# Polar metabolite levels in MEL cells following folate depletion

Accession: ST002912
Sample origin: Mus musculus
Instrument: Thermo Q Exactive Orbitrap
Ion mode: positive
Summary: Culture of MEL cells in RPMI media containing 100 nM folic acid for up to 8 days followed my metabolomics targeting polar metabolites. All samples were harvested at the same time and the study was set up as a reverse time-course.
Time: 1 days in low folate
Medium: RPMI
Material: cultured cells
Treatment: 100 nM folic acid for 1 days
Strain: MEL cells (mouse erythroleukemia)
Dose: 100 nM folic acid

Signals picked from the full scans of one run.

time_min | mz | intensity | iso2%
10.07 | 438.378 | 8.0e4 | -
10.07 | 290.123 | 7.7e4 | -
10.07 | 361.183 | 7.4e4 | -
10.07 | 267.107 | 6.4e4 | -
10.07 | 303.067 | 6.0e4 | -
10.07 | 448.363 | 5.7e4 | -
10.09 | 332.069 | 7.8e4 | -
10.09 | 332.046 | 7.0e4 | -
10.11 | 360.150 | 5.5e5 | -
10.11 | 165.088 | 5.5e5 | -
10.11 | 340.027 | 4.3e5 | -
10.11 | 171.149 | 4.2e5 | -
10.11 | 199.021 | 3.7e5 | -
10.11 | 274.068 | 2.3e5 | -
10.11 | 219.097 | 2.2e5 | -
10.11 | 132.102 | 1.7e5 | -
10.11 | 247.048 | 1.7e5 | -
10.11 | 90.091 | 1.5e5 | -
10.11 | 238.092 | 1.5e5 | -
10.11 | 124.087 | 1.4e5 | -
10.11 | 148.109 | 1.2e5 | -
10.11 | 381.079 | 1.0e5 | -
10.11 | 519.179 | 9.8e4 | -
10.11 | 120.102 | 9.6e4 | -
10.11 | 256.175 | 9.2e4 | -
10.11 | 292.141 | 8.5e4 | -
10.11 | 278.087 | 7.5e4 | -
10.11 | 302.232 | 7.0e4 | -
10.11 | 424.363 | 6.7e4 | -
10.11 | 522.070 | 6.4e4 | -
10.11 | 418.125 | 6.2e4 | -
10.11 | 350.326 | 6.1e4 | -
10.11 | 282.063 | 5.9e4 | -
10.11 | 444.309 | 5.8e4 | -
10.13 | 491.032 | 2.9e5 | -
10.13 | 313.143 | 9.3e4 | -
10.13 | 379.154 | 6.7e4 | -
10.15 | 522.136 | 6.4e5 | -
10.15 | 450.019 | 4.8e5 | -
10.15 | 286.103 | 4.1e5 | -
